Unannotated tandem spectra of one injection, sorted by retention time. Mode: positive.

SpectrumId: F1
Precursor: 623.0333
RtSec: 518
mz: [125.994,168.005,204.976,269.945,289.939,291.937,292.926,311.953,329.964,331.953,333.949,351.962,353.941,353.963,371.967,373.963,391.979,393.974,413.980,415.966,455.989,456.983,457.935,457.984,475.986,477.983,479.004,539.930,540.004,541.006,558.026,559.018,620.432,621.409,621.450,623.032]
intensity: [57,55,57,53,96,75,77,56,62,81,86,148,79,81,47,83,67,292,113,109,210,53,50,75,207,307,58,95,999,141,250,55,51,58,51,942]

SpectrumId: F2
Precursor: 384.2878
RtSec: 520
mz: [107.093,121.108,123.111,129.074,131.068,133.093,133.110,135.119,145.105,147.119,157.033,159.120,161.136,171.117,173.129,175.126,185.134,187.155,188.037,188.072,201.098,213.161,227.180,231.159,233.232,259.242,325.276,356.112,356.135,356.256,357.261,358.260,367.331,368.342,382.246,384.290]
intensity: [82,64,37,31,49,41,37,42,42,95,35,103,76,56,64,32,44,43,37,116,42,63,42,48,57,43,36,31,32,987,259,37,74,34,31,999]

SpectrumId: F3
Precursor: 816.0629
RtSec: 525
mz: [184.074,185.066,226.954,419.344,813.482,816.057]
intensity: [999,36,39,34,31,129]

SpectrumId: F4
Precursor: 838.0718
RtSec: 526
mz: [146.973,158.966,184.074,185.078,216.916,226.954,233.123,284.821,362.931,391.311,419.350,421.334,429.304,430.905,441.286,467.141,469.317,475.301,475.337,634.854,652.602,702.195,757.553,768.611,776.588,777.614,778.587,834.619,835.342,835.483,835.554,835.599,835.652,836.497,836.547,838.070]
intensity: [66,77,999,86,77,168,68,67,117,78,96,89,74,77,80,73,97,72,97,81,97,70,77,64,231,79,89,69,84,110,292,260,288,86,86,149]

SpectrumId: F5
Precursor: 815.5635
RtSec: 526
mz: [184.075,185.078,813.684,815.566]
intensity: [999,77,67,407]

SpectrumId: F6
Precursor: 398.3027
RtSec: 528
mz: [188.071,370.271,371.276,372.283,398.303]
intensity: [77,928,190,29,999]

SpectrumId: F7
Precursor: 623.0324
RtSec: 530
mz: [125.996,168.005,184.893,216.926,226.953,250.907,264.276,267.943,289.943,313.184,331.937,331.956,351.965,353.944,393.967,413.935,413.975,415.978,416.962,455.981,457.979,475.985,477.982,478.996,493.995,540.004,541.017,553.412,558.017,619.464,620.471,620.530,621.396,621.449,621.500,623.037]
intensity: [70,71,62,55,72,56,58,108,144,71,69,78,107,63,289,60,146,112,58,220,108,202,335,87,72,946,88,65,259,77,62,54,53,73,60,999]

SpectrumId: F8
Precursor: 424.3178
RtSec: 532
mz: [95.093,114.094,121.105,141.066,184.892,184.989,186.059,188.076,200.073,214.082,228.091,242.831,255.177,346.070,396.284,397.289,398.250,422.212,422.304,424.320]
intensity: [39,37,36,35,72,41,72,89,66,56,38,40,29,32,572,342,32,30,48,999]

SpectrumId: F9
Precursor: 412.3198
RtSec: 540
mz: [105.072,109.105,121.111,145.102,147.117,182.897,204.072,370.263,384.214,384.288,385.250,385.288,386.255,386.297,410.369,412.314]
intensity: [67,62,61,50,38,51,38,53,75,698,77,267,67,83,38,999]

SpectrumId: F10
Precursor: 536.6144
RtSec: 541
mz: [102.130,102.953,135.121,162.050,184.889,200.958,209.138,249.143,250.249,252.851,264.262,282.274,283.786,284.331,335.203,459.321,469.320,533.362,533.404,533.515,534.358,534.413,536.610]
intensity: [35,33,38,34,85,36,41,35,49,31,65,42,37,119,41,39,41,39,64,36,32,34,999]

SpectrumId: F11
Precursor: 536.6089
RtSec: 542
mz: [158.968,200.955,226.958,256.267,264.272,282.295,284.338,471.171,501.445,533.436,536.612]
intensity: [33,32,36,46,34,35,50,34,31,112,999]

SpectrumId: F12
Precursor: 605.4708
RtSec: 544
mz: [135.003,157.126,182.883,186.912,200.952,209.088,209.117,236.140,249.146,250.157,261.231,279.237,309.210,347.206,349.234,350.239,351.250,517.288,567.435,602.458,603.321,603.402,603.455,605.472]
intensity: [57,62,50,50,239,59,166,54,155,61,54,50,69,58,759,133,74,54,65,83,96,104,169,999]

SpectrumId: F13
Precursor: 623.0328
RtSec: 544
mz: [158.964,167.985,226.951,289.928,290.930,311.293,329.949,331.946,333.949,340.321,341.358,353.917,371.952,391.959,393.973,411.981,413.968,415.974,455.983,457.970,475.976,476.982,477.934,477.984,478.995,493.998,539.884,540.008,540.984,541.034,558.018,619.425,620.488,620.534,621.464,623.035]
intensity: [93,64,153,82,64,149,108,180,66,63,75,63,74,77,286,90,122,234,274,79,188,81,95,406,97,73,94,937,85,102,458,74,163,67,116,999]

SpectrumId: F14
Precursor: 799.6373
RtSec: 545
mz: [142.937,146.991,158.968,184.075,226.928,226.953,235.238,245.220,252.876,286.178,289.220,294.944,324.900,405.226,405.303,406.005,406.324,417.313,417.378,417.438,418.261,418.319,419.345,423.320,424.327,435.321,436.313,446.344,458.343,602.489,621.433,621.487,738.531,745.490,796.536,797.477]
intensity: [148,55,114,248,105,153,50,67,62,54,83,69,69,69,779,53,277,999,93,56,69,318,124,354,183,241,92,107,106,53,58,241,53,76,59,51]

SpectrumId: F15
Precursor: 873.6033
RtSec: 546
mz: [175.131,216.926,226.957,227.947,233.173,294.949,361.267,447.346,449.298,449.324,467.314,477.368,487.363,489.339,489.416,491.418,493.391,494.397,605.484,621.475,622.475,745.489,804.466,804.556,805.526,805.583,806.461,806.575,808.586,845.648,869.633,870.598,871.444,871.570,871.592,873.606]
intensity: [62,100,339,67,74,101,65,76,60,80,65,66,62,61,59,79,544,84,68,85,64,134,101,410,119,174,68,85,70,65,71,92,60,140,159,999]

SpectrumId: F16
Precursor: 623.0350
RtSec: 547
mz: [125.992,158.961,164.929,168.003,216.923,226.953,247.924,269.943,287.950,291.925,308.929,311.291,331.961,340.349,349.227,353.962,393.971,413.965,416.959,455.983,457.988,475.926,475.991,477.948,477.994,479.011,495.999,540.002,541.005,558.016,564.292,620.417,620.472,621.406,621.454,623.031]
intensity: [50,135,78,62,183,188,51,57,83,64,52,112,137,57,54,78,178,107,89,130,80,84,141,58,321,60,53,634,85,266,50,72,87,62,93,999]

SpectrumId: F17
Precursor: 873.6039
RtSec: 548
mz: [147.076,157.123,158.964,160.149,200.954,212.112,216.896,216.918,226.949,336.925,362.866,362.910,389.246,431.999,449.350,450.367,462.866,475.321,487.461,493.397,563.375,621.477,745.276,745.429,745.487,751.544,804.477,804.566,805.559,807.528,808.570,869.547,869.652,870.664,871.491,873.612]
intensity: [44,45,89,44,67,50,56,63,292,55,56,50,59,44,111,68,49,47,63,68,53,46,44,65,160,50,83,311,138,44,76,94,49,71,93,999]

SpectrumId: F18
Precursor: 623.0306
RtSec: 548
mz: [123.998,125.992,158.965,216.925,226.955,270.978,287.942,292.927,311.290,321.231,331.949,340.341,349.232,351.970,352.920,373.964,393.973,395.968,411.998,413.965,415.966,416.965,455.985,457.969,475.996,477.903,477.994,494.004,540.007,540.990,558.018,619.492,620.516,621.354,621.457,623.029]
intensity: [49,70,124,65,153,53,67,51,91,75,81,57,66,81,51,99,139,71,50,121,157,76,169,62,185,87,331,50,999,62,244,76,65,47,148,753]

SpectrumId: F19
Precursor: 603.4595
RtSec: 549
mz: [135.112,155.043,178.089,182.928,200.953,203.149,208.206,209.090,226.956,253.216,273.005,293.202,331.231,347.221,349.230,350.229,352.805,405.320,445.316,546.398,600.460,601.455,601.526,603.455]
intensity: [42,47,79,44,80,43,44,49,64,42,44,47,42,119,180,45,43,55,42,41,64,166,87,999]

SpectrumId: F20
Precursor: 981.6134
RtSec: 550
mz: [164.925,218.921,226.914,226.953,232.907,294.943,335.262,455.309,472.910,475.365,477.226,485.364,577.281,685.409,978.654,979.621,981.608]
intensity: [76,102,53,346,67,82,58,59,55,61,50,53,57,52,66,86,999]

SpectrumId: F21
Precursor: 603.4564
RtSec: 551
mz: [134.999,142.933,161.100,162.053,177.022,189.012,209.116,231.215,243.951,249.143,263.124,321.234,323.228,337.220,347.209,348.233,349.190,349.239,373.012,418.270,536.362,545.371,600.402,601.353,601.470,603.454]
intensity: [31,16,17,20,19,16,31,21,18,46,21,17,17,18,104,39,22,103,17,18,19,17,30,34,118,999]

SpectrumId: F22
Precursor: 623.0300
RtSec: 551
mz: [158.961,164.921,216.919,222.986,226.947,264.262,269.941,287.945,293.209,311.280,311.952,329.949,331.933,333.956,349.241,351.959,373.961,393.969,413.975,415.970,455.977,457.982,475.995,477.933,477.981,540.002,541.001,558.017,559.029,585.430,585.479,619.489,620.486,621.354,621.454,623.036]
intensity: [90,90,136,80,167,123,80,77,84,77,78,105,101,78,122,79,87,286,198,215,180,113,175,90,373,999,132,373,84,82,81,140,140,109,246,923]

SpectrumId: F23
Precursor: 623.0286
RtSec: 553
mz: [142.947,164.920,216.919,226.951,264.269,265.274,289.938,292.921,309.921,311.945,331.959,339.193,340.360,351.947,352.930,353.956,393.971,395.966,413.978,415.969,455.982,457.981,475.985,477.989,478.958,493.980,539.928,540.005,541.016,558.019,558.992,587.476,619.459,620.493,621.446,623.027]
intensity: [68,210,123,167,85,66,130,76,85,86,171,79,121,105,81,125,254,109,244,115,199,150,297,384,135,82,166,999,113,430,71,85,75,210,165,841]

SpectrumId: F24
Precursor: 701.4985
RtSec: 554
mz: [142.928,158.966,162.049,164.895,164.915,169.089,183.060,185.890,199.060,226.949,321.129,321.202,335.103,359.019,362.943,380.310,417.220,421.208,431.240,445.155,445.197,445.253,446.261,447.275,499.359,577.263,630.474,631.487,633.488,662.514,698.468,698.515,699.401,699.448,699.508,701.495]
intensity: [51,142,29,31,37,29,24,36,31,313,40,31,25,28,24,31,39,24,26,43,84,411,84,25,33,35,34,52,28,25,36,34,30,60,208,999]

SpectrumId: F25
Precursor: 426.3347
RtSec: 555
mz: [184.890,188.079,398.200,398.302,399.304,400.300,426.334]
intensity: [35,35,26,719,238,23,999]

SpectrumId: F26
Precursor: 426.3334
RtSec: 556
mz: [188.074,398.302,399.307,400.314,426.334]
intensity: [38,831,237,35,999]

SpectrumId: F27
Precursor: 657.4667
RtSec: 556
mz: [111.022,117.057,132.990,142.943,144.944,155.029,158.965,200.945,216.924,226.953,289.071,315.185,352.309,373.233,400.218,401.121,401.156,401.224,402.234,403.220,654.382,654.420,654.479,654.592,655.344,655.405,655.459,655.493,657.467]
intensity: [21,19,24,24,23,31,39,21,36,32,19,20,19,19,20,27,45,598,131,41,30,27,26,19,31,22,68,86,999]

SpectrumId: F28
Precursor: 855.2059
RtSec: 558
mz: [158.968,216.927,223.064,225.042,226.953,284.999,297.081,299.062,300.069,301.053,355.069,356.069,357.068,358.074,359.035,360.027,361.007,372.074,373.096,374.089,429.091,430.082,787.389,787.480,788.424,788.483,789.493,852.533,853.572,855.204]
intensity: [6,8,13,6,16,10,6,15,7,18,25,38,24,13,15,12,7,6,10,7,6,7,10,17,8,12,7,6,8,999]

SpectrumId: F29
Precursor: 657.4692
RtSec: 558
mz: [135.000,142.939,153.128,158.969,162.047,164.918,171.091,176.073,190.927,200.102,216.922,226.950,264.183,277.246,331.211,345.202,401.226,402.224,409.332,654.456,655.345,655.493,657.471]
intensity: [33,33,22,50,20,19,21,20,23,20,41,35,20,22,21,19,590,87,24,22,33,128,999]

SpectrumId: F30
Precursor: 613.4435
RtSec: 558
mz: [107.974,149.146,164.917,176.039,202.959,216.924,218.926,226.961,270.990,321.244,330.215,357.205,358.209,359.192,384.321,544.222,547.266,555.315,582.370,610.078,610.364,610.460,610.511,611.436,611.478,613.446]
intensity: [53,50,111,61,74,81,46,56,45,79,56,572,117,44,51,50,43,43,43,44,50,59,87,118,130,999]

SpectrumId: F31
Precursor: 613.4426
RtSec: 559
mz: [111.013,112.129,135.007,135.998,157.057,162.007,164.922,177.019,216.925,223.040,237.122,247.119,274.107,319.224,321.233,332.204,343.202,351.741,357.203,358.207,475.340,547.181,547.259,610.451,611.375,611.454,613.444]
intensity: [38,45,61,35,38,35,47,38,115,35,40,36,38,75,118,44,72,36,512,129,40,37,38,43,91,156,999]

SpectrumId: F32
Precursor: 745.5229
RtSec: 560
mz: [157.092,158.971,164.929,184.070,200.955,226.958,279.090,314.885,365.197,404.898,413.331,418.906,489.200,489.283,490.293,555.273,577.277,702.418,702.450,743.475,743.524,745.523]
intensity: [33,43,42,174,230,105,51,34,34,44,70,33,42,134,77,38,33,33,44,75,180,999]

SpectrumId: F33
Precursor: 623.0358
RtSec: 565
mz: [158.964,164.925,216.926,218.917,226.930,226.955,236.239,250.256,264.267,265.274,277.220,283.224,293.206,309.255,331.194,331.222,332.239,352.843,367.190,389.256,476.021,477.987,479.006,540.005,541.003,557.977,558.009,587.469,588.475,588.518,605.585,619.511,620.470,620.516,621.438,623.034]
intensity: [293,277,277,120,264,649,118,110,652,158,207,91,123,88,186,189,115,99,102,136,91,222,93,919,141,169,198,332,115,108,122,106,182,107,237,999]

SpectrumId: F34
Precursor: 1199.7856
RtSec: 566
mz: [226.950,488.879,1197.609,1197.740,1199.779]
intensity: [26,21,21,87,999]

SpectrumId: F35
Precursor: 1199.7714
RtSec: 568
mz: [226.955,516.032,526.383,564.814,1196.812,1197.450,1197.798,1199.773]
intensity: [24,20,21,24,21,21,47,999]

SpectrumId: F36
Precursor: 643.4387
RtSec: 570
mz: [142.931,176.067,200.957,201.957,216.915,232.909,262.234,350.275,351.254,357.159,433.268,440.854,505.331,573.356,577.283,640.426,641.478,641.550]
intensity: [333,329,958,279,391,404,412,437,308,329,329,300,421,283,999,516,945,500]

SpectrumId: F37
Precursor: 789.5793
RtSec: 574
mz: [142.941,164.918,184.073,185.081,200.952,216.922,226.947,232.918,242.930,246.093,266.176,294.941,312.819,339.252,363.286,389.274,420.907,505.306,511.206,519.325,535.201,549.821,655.513,711.485,713.550,785.547,786.538,786.615,787.466,787.539,787.577,789.583]
intensity: [61,53,85,58,64,73,136,55,47,41,39,37,40,38,40,45,45,38,37,44,38,38,41,46,38,37,53,44,184,81,105,999]

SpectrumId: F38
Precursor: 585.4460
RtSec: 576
mz: [107.966,110.079,115.969,121.063,142.942,148.930,158.971,164.916,175.073,184.893,200.949,226.954,331.222,333.223,447.162,452.289,464.337,511.359,512.349,529.386,583.450,585.443]
intensity: [50,60,56,39,65,38,53,42,58,53,64,85,64,55,37,39,38,42,54,63,75,999]

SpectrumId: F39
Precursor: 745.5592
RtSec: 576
mz: [105.066,135.006,158.962,175.035,184.077,198.019,200.952,216.928,226.946,233.917,245.239,251.122,265.978,270.986,278.268,336.931,461.268,462.289,489.282,540.433,553.428,610.456,673.602,674.651,743.539,745.557]
intensity: [25,26,28,21,30,22,172,32,70,21,28,25,21,53,23,39,25,32,30,23,25,21,55,41,38,999]

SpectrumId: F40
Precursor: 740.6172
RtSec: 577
mz: [158.864,164.925,200.949,211.093,226.947,270.983,283.162,283.249,336.913,402.045,404.893,571.385,672.626,673.423,673.631,674.626,737.511,738.463,738.499,738.558]
intensity: [40,60,141,39,125,47,43,51,57,43,48,49,999,47,616,72,60,43,54,51]

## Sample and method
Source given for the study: animalia
Instrument: maXis
Preparation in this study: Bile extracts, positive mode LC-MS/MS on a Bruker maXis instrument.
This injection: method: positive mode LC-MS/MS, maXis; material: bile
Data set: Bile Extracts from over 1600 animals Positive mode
